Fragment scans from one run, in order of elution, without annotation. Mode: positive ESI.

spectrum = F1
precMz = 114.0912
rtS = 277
# M/Z	Height
113.067	12
114.056	11
114.091	100
114.107	16

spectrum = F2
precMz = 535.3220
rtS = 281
# M/Z	Height
109.101	61
133.085	100
140.063	54
167.113	51
188.108	62
189.121	50
221.113	51
225.017	63
243.132	50
334.204	56
349.199	53
390.465	59
460.156	51
461.313	64

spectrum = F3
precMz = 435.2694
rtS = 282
# M/Z	Height
167.108	22
179.106	26
207.103	25
211.078	25
246.148	22
257.147	23
264.234	27
290.353	30
373.122	26
384.244	33
391.251	24
418.264	23
433.250	33
435.270	100

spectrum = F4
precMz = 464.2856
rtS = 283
# M/Z	Height
137.093	36
167.110	37
189.115	36
194.055	40
205.082	36
221.063	34
228.126	44
319.195	35
326.141	40
392.754	34
411.237	40
429.245	100
430.275	44
445.960	39

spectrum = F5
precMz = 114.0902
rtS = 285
# M/Z	Height
80.040	5
94.046	19
114.090	100

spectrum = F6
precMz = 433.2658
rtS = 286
# M/Z	Height
135.080	23
151.112	25
189.113	27
194.088	28
213.114	28
227.131	27
227.157	23
229.091	28
241.091	26
243.117	23
244.215	30
365.274	100
415.338	39
433.261	52

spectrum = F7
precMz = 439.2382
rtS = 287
# M/Z	Height
78.064	42
97.099	31
127.108	39
211.098	44
246.104	42
261.035	30
286.077	29
307.251	36
379.167	32
422.237	33
437.179	31
437.242	29
437.275	30
439.232	100

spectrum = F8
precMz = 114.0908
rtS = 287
# M/Z	Height
114.090	100
114.107	30
114.128	6

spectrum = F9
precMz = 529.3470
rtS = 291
# M/Z	Height
140.996	64
151.107	46
157.104	55
203.185	52
209.081	46
251.161	54
339.157	48
343.115	67
393.007	49
461.219	72
461.385	46
493.336	46
494.206	46
529.349	100

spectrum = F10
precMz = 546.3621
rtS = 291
# M/Z	Height
125.099	94
151.107	94
166.946	72
235.130	79
238.133	90
242.123	79
249.151	88
257.103	79
389.217	100
392.278	75
431.830	97
511.250	81
526.802	85
544.353	82

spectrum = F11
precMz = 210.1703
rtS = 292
# M/Z	Height
84.960	29
100.098	100
101.105	27
102.940	16
105.030	30
138.129	30
151.109	32
166.135	38
183.055	33
192.907	28
193.131	39
195.120	34
208.085	44

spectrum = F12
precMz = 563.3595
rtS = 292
# M/Z	Height
97.025	40
125.061	42
125.101	48
133.082	44
177.056	40
219.105	52
303.126	48
371.157	45
377.231	42
425.176	50
461.236	40
523.290	44
527.387	42
563.365	100

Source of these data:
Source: Homo sapiens
Instrument: maXis
Study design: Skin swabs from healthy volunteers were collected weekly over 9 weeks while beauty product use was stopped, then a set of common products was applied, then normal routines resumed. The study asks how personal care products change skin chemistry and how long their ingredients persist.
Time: week 8.5
Method: C18 positive ESI, maXis Q-TOF
Clinical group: healthy
Treatment: personal products resumed
Material: skin swab, Arm
Study: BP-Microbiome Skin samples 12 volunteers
